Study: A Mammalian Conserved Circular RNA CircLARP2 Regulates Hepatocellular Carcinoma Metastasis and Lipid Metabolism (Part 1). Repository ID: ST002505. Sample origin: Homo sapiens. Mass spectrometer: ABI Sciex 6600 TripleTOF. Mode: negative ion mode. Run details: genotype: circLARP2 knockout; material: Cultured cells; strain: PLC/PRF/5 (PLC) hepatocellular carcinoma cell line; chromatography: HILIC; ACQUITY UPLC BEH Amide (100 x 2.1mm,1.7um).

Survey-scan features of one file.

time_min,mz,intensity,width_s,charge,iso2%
0.50,213.056,1.3e5,3,-,-
0.55,305.083,1.4e5,4,-,-
0.77,219.846,9.3e5,3,-,-
0.77,401.079,7.6e5,5,1,-
0.77,221.843,6.3e5,3,-,-
0.77,215.869,4.5e5,4,-,-
0.77,231.932,4.5e5,4,-,-
0.77,217.866,2.9e5,5,-,-
0.77,357.089,1.6e5,4,-,-
0.77,311.021,1.5e5,5,-,-
0.78,211.001,1.1e6,3,-,-
0.78,329.031,4.3e5,5,1,-
0.78,256.995,1.7e5,4,-,-
0.78,285.041,1.1e5,3,-,-
0.80,302.067,1.1e6,4,-,-
0.80,222.077,1.1e6,4,-,-
0.80,252.088,5.0e5,4,-,-
0.80,267.074,4.2e5,5,-,-
0.82,272.796,1.1e6,3,-,-
0.82,208.845,1.0e6,3,-,-
0.82,212.839,6.1e5,3,-,-
0.83,380.084,1.2e6,3,-,-
0.83,228.903,9.7e5,4,-,-
0.83,261.042,8.4e5,5,-,-
0.83,230.900,6.4e5,4,-,-
0.83,240.023,6.2e5,4,-,-
0.83,225.062,3.9e5,6,-,-
0.83,220.083,2.9e5,6,-,-
0.83,383.985,2.9e5,4,-,-
0.83,243.063,2.5e5,4,-,-
0.83,333.093,1.5e5,6,-,-
0.85,442.895,1.1e6,3,-,-
0.85,202.049,9.0e5,5,-,-
0.85,308.917,8.6e5,4,-,-
0.85,316.042,7.9e5,5,-,-
0.85,312.096,7.9e5,5,-,-
0.85,322.894,7.3e5,5,-,-
0.85,510.883,7.3e5,3,-,-
0.85,240.929,6.9e5,6,-,-
0.85,578.871,6.7e5,3,-,-
0.85,390.882,6.4e5,3,-,-
0.85,526.857,5.2e5,4,-,-
0.85,407.046,4.3e5,4,-,-
0.85,227.078,4.2e5,6,-,-
0.85,254.906,3.9e5,4,-,-
0.85,254.026,3.2e5,5,-,-
0.85,324.891,2.5e5,4,-,-
0.85,516.828,2.5e5,3,-,-
0.85,570.838,2.5e5,3,-,-
0.85,392.879,2.1e5,5,-,-
0.85,256.904,1.5e5,5,-,-
0.85,214.049,1.4e5,10,-,-
0.85,653.927,1.1e5,6,-,-
0.87,520.912,1.2e6,4,-,-
0.87,232.060,9.9e5,4,-,-
0.87,588.899,7.8e5,3,-,-
0.87,216.031,6.7e5,4,-,-
0.87,245.094,6.5e5,6,-,-
0.87,342.089,6.5e5,4,-,-
0.87,339.058,6.5e5,4,-,-
0.87,672.862,5.1e5,4,-,-
0.87,458.870,5.1e5,4,-,-
0.87,384.030,5.0e5,4,-,-
0.87,225.064,4.9e5,3,-,-
0.87,402.038,4.6e5,5,-,-
0.87,322.014,4.3e5,5,-,-
0.87,334.051,4.2e5,3,-,-
0.87,270.037,4.1e5,4,-,-
0.87,287.045,4.1e5,4,-,-
0.87,470.026,4.1e5,3,-,-
0.87,452.018,3.8e5,3,-,-
0.87,740.849,3.7e5,4,-,-
0.87,264.029,3.6e5,5,-,-
0.87,656.888,3.3e5,3,-,-
0.87,808.836,2.8e5,4,-,-
0.87,436.023,2.8e5,4,-,-
0.87,368.035,2.7e5,4,-,-
0.87,242.081,2.5e5,7,-,-
0.87,538.013,2.5e5,3,-,-
0.87,528.855,2.5e5,3,-,-
0.87,338.025,2.4e5,4,-,-
0.87,405.976,2.4e5,6,-,-
0.87,678.806,2.4e5,4,-,-
0.87,542.831,2.2e5,6,-,-
0.87,206.082,2.2e5,3,-,-
0.87,610.819,2.2e5,6,-,-
0.87,423.020,2.1e5,4,-,-
0.87,457.990,2.0e5,4,-,-
0.87,352.007,1.9e5,4,-,-
0.87,406.012,1.8e5,4,-,-
0.87,876.823,1.7e5,4,-,-
0.87,236.093,1.7e5,6,-,-
0.87,302.102,1.6e5,7,-,-
0.87,419.995,1.6e5,3,-,-
0.87,284.019,1.6e5,5,-,-
0.87,338.868,1.5e5,11,-,-
0.87,525.977,1.5e5,5,-,-
0.87,451.998,1.3e5,5,-,-
0.87,360.975,1.3e5,5,-,-
0.87,504.011,1.2e5,4,-,-
0.87,762.769,1.1e5,7,-,-
0.87,612.816,1.1e5,4,-,-
0.89,468.898,1.3e6,5,-,-
0.89,536.886,1.0e6,5,-,-
0.89,604.874,8.8e5,4,-,-
0.89,204.067,7.0e5,6,1,-
0.89,620.847,6.6e5,5,-,-
0.89,416.885,5.2e5,8,-,-
0.89,688.836,4.4e5,5,-,-
0.89,257.053,3.9e5,4,-,-
0.89,756.823,3.7e5,5,-,-
0.89,390.002,2.9e5,5,-,-
0.89,310.116,2.8e5,6,-,-
0.89,365.119,2.5e5,5,-,-
0.89,553.987,2.4e5,4,-,-
0.89,335.112,2.3e5,4,-,-
0.89,459.093,2.1e5,4,-,-
0.89,892.798,2.1e5,3,-,-
0.89,486.000,2.0e5,4,-,-
0.89,400.004,1.9e5,5,-,-
0.89,689.964,1.9e5,4,-,-
0.89,292.988,1.8e5,4,-,-
0.89,544.829,1.5e5,5,-,-
0.89,473.964,1.5e5,5,-,-
0.89,345.150,1.4e5,3,-,-
0.89,908.774,1.2e5,5,-,-
0.89,287.141,1.2e5,3,-,-
0.89,476.841,1.1e5,4,-,-
0.89,501.974,1.0e5,5,-,-
0.90,484.873,6.6e5,6,-,-
0.90,552.860,6.0e5,6,-,-
0.90,445.077,3.3e5,4,-,-
0.90,280.909,3.3e5,9,-,-
0.90,704.811,3.0e5,6,-,-
0.90,772.798,2.4e5,6,-,-
0.90,840.784,1.8e5,4,-,-
0.90,637.950,1.2e5,5,-,-
0.90,705.937,1.1e5,4,-,-
0.90,202.012,1.0e5,5,-,-
0.90,649.127,9.8e4,4,-,-
0.90,609.939,9.7e4,4,-,-
0.92,348.897,6.0e5,9,-,-
0.92,568.834,3.4e5,6,-,-
0.92,636.823,3.2e5,8,-,-
0.92,500.847,3.1e5,7,-,-
0.92,652.796,1.8e5,5,-,-
0.92,856.761,1.2e5,6,-,-
0.92,872.735,9.9e4,5,-,-
0.92,557.925,9.8e4,3,-,-
0.94,432.858,2.1e5,6,-,-
0.94,364.871,2.0e5,6,-,-
0.94,584.809,1.9e5,6,-,-
0.94,720.784,1.7e5,5,-,-
0.94,558.805,1.1e5,8,-,-
0.96,299.100,5.1e5,6,1,-
0.96,242.177,4.0e5,6,1,-
0.96,345.106,2.8e5,6,1,-
0.96,249.024,1.4e5,6,-,-
0.96,230.065,1.2e5,6,-,-
0.98,232.044,4.8e5,5,1,-
0.99,263.879,3.4e5,6,-,-
0.99,265.876,2.3e5,6,-,-
1.03,420.252,5.5e5,7,1,5
1.03,213.056,1.9e5,6,-,-
1.06,236.079,1.2e6,6,1,9
1.06,304.048,7.5e5,7,1,11
1.06,488.240,1.4e5,7,1,-
1.08,223.029,1.4e5,7,-,-
1.08,410.223,1.2e5,7,-,-
1.08,239.060,9.9e4,9,-,-
1.10,248.010,1.4e5,22,-,-
1.12,236.106,7.6e5,6,1,-
1.12,239.129,7.3e5,5,1,-
1.12,221.155,5.0e5,6,1,-
1.12,220.147,3.6e5,6,1,-
1.12,361.165,2.4e5,6,1,-
1.12,297.154,2.2e5,7,1,-
1.12,369.148,1.8e5,7,1,-
1.12,333.137,1.5e5,9,-,-
1.12,207.139,1.1e5,5,-,-
1.14,301.160,6.5e5,7,1,-
1.14,267.172,2.0e5,7,1,-
1.14,390.241,1.3e5,6,-,-
1.14,497.351,1.1e5,7,1,-
1.14,244.138,1.0e5,7,-,-
1.15,341.147,6.9e5,5,1,6
1.15,387.153,2.2e5,6,-,-
1.15,462.881,1.1e5,30,-,-
1.15,312.126,1.1e5,6,-,-
1.15,260.046,1.0e5,21,-,-
1.17,277.185,1.2e5,11,1,-
1.19,311.170,6.7e5,10,1,5
1.19,309.175,1.7e5,11,1,-
1.21,666.063,3.4e5,14,1,18
1.21,388.157,1.2e5,9,-,-
1.23,315.176,1.6e5,6,-,-
1.24,619.291,4.2e5,10,1,-
1.24,434.239,1.7e5,10,1,-
1.24,360.223,9.8e4,9,-,-
1.26,555.275,1.1e5,9,1,-
1.26,353.202,1.0e5,10,-,-
1.28,568.271,1.2e5,11,1,-
1.28,329.156,1.1e5,7,1,-
1.28,410.239,1.1e5,10,1,-
1.30,291.201,1.3e5,15,-,-
1.30,398.267,1.2e5,8,1,-
1.30,586.318,1.1e5,8,1,-
1.32,277.145,4.6e5,8,1,-
1.32,595.291,1.1e5,12,1,-
1.33,345.133,1.2e5,8,-,-
1.33,386.239,1.2e5,9,-,-
1.33,343.172,1.1e5,11,-,-
1.35,325.186,9.4e5,9,1,5
1.35,293.180,8.5e5,9,1,5
1.35,498.265,3.2e5,9,1,-
1.35,300.903,1.9e5,112,-,-
1.39,427.287,1.6e5,7,1,-
1.39,416.303,1.0e5,7,1,-
1.40,512.301,5.1e5,7,1,-
1.40,227.202,1.5e5,7,-,-
1.42,452.280,2.4e5,7,-,-
1.42,248.166,1.1e5,7,-,-
1.42,367.217,1.0e5,7,-,-
1.44,680.321,2.6e5,7,1,-
1.44,640.328,1.7e5,7,1,-
1.44,378.288,1.0e5,7,-,-
1.46,621.307,6.2e5,10,1,-
1.46,552.311,5.1e5,10,1,-
1.46,748.308,1.3e5,7,-,-
1.46,674.292,1.2e5,11,-,-
1.46,495.280,1.0e5,5,-,-
1.47,660.256,3.4e5,10,1,-
1.47,654.239,2.5e5,9,1,-
1.47,566.312,2.3e5,6,1,-
1.47,253.218,2.3e5,10,-,-
1.47,571.290,2.2e5,10,1,-
1.47,305.217,1.6e5,15,-,-
1.47,616.328,1.5e5,10,1,-
1.49,592.268,1.0e6,7,1,9
1.49,728.242,1.9e5,7,1,-
1.49,722.226,1.9e5,9,1,-
1.49,620.263,1.8e5,10,-,-
1.49,582.239,1.7e5,10,-,-
1.49,327.234,1.6e5,9,-,-
1.49,676.224,1.0e5,9,-,-
1.51,478.296,8.0e5,11,1,-
1.51,362.238,4.0e5,7,1,-
1.51,606.305,2.8e5,9,1,-
1.51,337.207,1.4e5,9,-,-
1.51,790.213,1.3e5,9,-,-
1.51,518.252,1.3e5,11,-,-
1.51,796.230,1.1e5,7,-,-
1.53,588.333,1.0e6,7,1,-
1.53,339.201,8.1e5,10,1,-
1.53,528.310,2.7e5,7,1,-
1.53,478.259,2.0e5,7,-,-
1.53,665.294,1.4e5,10,-,-
1.53,496.307,1.3e5,9,-,-
1.53,529.222,1.3e5,7,-,-
1.53,221.155,1.2e5,7,-,-
1.53,226.802,1.1e5,38,-,-
1.53,656.321,9.8e4,9,-,-
1.55,450.264,7.5e5,10,1,-
1.55,539.251,1.5e5,6,-,-
1.55,224.804,1.4e5,76,-,-
1.55,381.314,1.3e5,9,-,-
1.56,554.327,1.2e5,9,-,-
1.56,303.234,1.2e5,10,-,-
1.58,564.333,7.8e5,11,1,8
1.58,528.275,7.5e5,9,1,-
1.58,568.268,5.1e5,9,1,-
1.58,614.348,5.0e5,9,1,-
1.58,504.312,2.8e5,9,1,-
1.58,636.256,1.8e5,7,-,-
1.58,630.238,1.4e5,10,-,-
1.58,596.262,1.3e5,7,-,-
1.58,456.242,1.3e5,9,-,-
1.58,698.226,1.3e5,6,-,-
1.58,558.239,1.1e5,10,-,-
1.60,632.320,9.9e4,11,-,-
1.60,381.233,9.8e4,10,-,-
1.62,250.146,4.6e5,5,1,-
1.62,522.286,3.5e5,12,1,-
1.62,408.253,2.2e5,9,1,-
1.62,554.291,2.2e5,9,1,-
1.62,526.317,1.8e5,11,-,-
1.62,407.329,1.1e5,7,-,-
1.64,526.296,8.0e5,11,1,-
1.64,509.290,5.3e5,10,1,-
1.64,368.891,1.9e5,50,-,-
1.64,294.886,1.7e5,47,-,-
1.65,476.280,3.3e5,11,1,-
1.65,544.268,1.2e5,13,1,-
1.65,594.283,1.2e5,9,1,-
1.69,552.333,3.5e5,10,1,-
1.69,284.224,2.4e5,6,-,-
1.69,492.312,1.3e5,11,-,-
1.71,623.323,3.8e5,14,1,-
1.71,510.322,2.9e5,12,1,-
1.71,249.150,1.9e5,9,-,-
1.73,590.348,3.7e5,16,1,-
1.74,473.284,7.0e5,11,-,-
1.74,450.301,1.4e5,11,-,-
1.74,464.280,1.2e5,11,-,-
1.80,474.288,2.1e5,11,1,-
1.80,321.212,2.1e5,8,-,-
1.80,502.861,1.1e5,19,-,-
1.82,539.250,5.0e5,9,1,-
1.82,529.222,2.6e5,9,1,41
1.82,552.311,1.6e5,10,-,-
1.82,556.241,1.0e5,7,-,-
1.83,529.282,8.0e5,10,1,-
1.83,568.327,3.1e5,8,1,-
1.83,422.269,2.2e5,12,1,-
1.83,423.253,1.5e5,11,-,-
1.83,530.326,1.0e5,16,-,-
1.85,347.173,9.8e5,7,1,-
1.85,255.234,8.7e5,9,1,-
1.85,301.167,4.3e5,6,-,-
1.85,444.335,3.6e5,7,1,-
1.85,738.278,2.5e5,9,-,-
1.85,391.137,2.3e5,9,-,-
1.85,493.245,1.9e5,9,-,-
1.85,337.144,1.6e5,5,-,-
1.85,436.061,1.6e5,6,-,-
1.85,512.322,1.2e5,6,-,-
1.85,519.254,1.2e5,17,-,-
1.85,580.308,1.1e5,6,-,-
1.85,308.908,1.1e5,11,-,-
1.85,498.850,9.8e4,37,-,-
1.87,417.136,4.3e5,7,1,-
1.87,812.282,1.6e5,9,-,-
1.87,446.090,1.6e5,7,-,-
1.87,329.032,1.4e5,118,-,-
1.87,356.228,1.3e5,6,-,-
1.87,942.240,1.1e5,4,-,-
1.87,222.050,1.0e5,60,-,-
1.89,676.308,5.1e5,10,1,-
1.89,806.267,2.2e5,9,1,-
1.89,416.282,2.1e5,8,-,-
1.89,449.269,2.0e5,9,-,-
1.89,530.304,1.5e5,6,-,-
1.89,874.254,1.5e5,9,-,-
1.89,616.364,9.9e4,8,-,-
1.90,608.320,1.0e6,9,1,-
1.90,383.329,4.7e5,8,-,-
1.90,744.296,2.4e5,9,-,-
1.90,670.292,2.4e5,10,-,-
1.90,1061.682,1.1e5,9,-,-
1.90,570.282,1.0e5,14,-,-
1.92,452.317,1.5e5,10,-,-
1.92,395.248,1.3e5,6,-,-
1.94,281.249,9.7e5,12,-,-
1.94,470.350,2.5e5,7,-,-
1.94,968.256,1.3e5,15,-,-
1.96,594.343,6.5e5,9,1,-
1.96,502.296,6.0e5,15,1,-
1.96,556.320,2.6e5,9,1,36
1.96,900.269,1.9e5,11,1,-
1.96,718.295,9.8e4,12,-,-
1.98,702.324,7.5e5,10,1,-
1.98,832.282,3.7e5,9,1,-
1.98,528.311,2.4e5,10,-,-
1.98,1087.698,2.1e5,7,1,-
1.98,624.306,1.5e5,9,-,-
1.98,1155.686,1.5e5,4,-,-
1.98,534.322,1.3e5,9,-,-
1.99,770.312,4.0e5,10,1,-
1.99,696.307,3.8e5,11,1,-
1.99,764.294,3.5e5,10,1,-
1.99,520.268,2.9e5,9,1,-
1.99,838.298,2.4e5,9,1,-
1.99,282.253,1.9e5,13,-,-
1.99,692.294,1.2e5,12,-,-
1.99,588.255,1.1e5,8,-,-
1.99,680.329,1.0e5,7,-,-
2.01,409.345,1.1e6,9,1,-
2.01,477.333,1.6e5,8,-,-
2.01,397.308,1.2e5,6,-,-
2.01,618.315,9.7e4,13,-,-
2.03,390.270,6.7e5,8,1,-
2.03,478.332,3.1e5,12,1,-
2.03,418.310,1.2e5,13,-,-
2.03,421.264,9.9e4,9,-,-
2.05,750.247,1.1e5,17,-,-
2.07,546.283,9.6e5,9,1,6
2.07,506.291,8.6e5,9,1,-
2.07,608.255,2.4e5,11,1,-
2.07,676.242,1.9e5,11,1,-
2.07,667.310,1.4e5,10,-,-
2.07,536.255,1.4e5,10,1,-
2.08,614.272,3.7e5,10,1,-
2.08,682.259,2.0e5,10,1,-
2.08,574.278,1.6e5,8,1,-
2.08,494.327,1.1e5,13,-,-
2.10,554.348,2.8e5,17,1,-
2.10,592.325,2.7e5,10,1,-
2.10,744.230,1.7e5,9,-,-
2.10,527.344,1.6e5,6,-,-
2.10,623.382,1.4e5,8,-,-
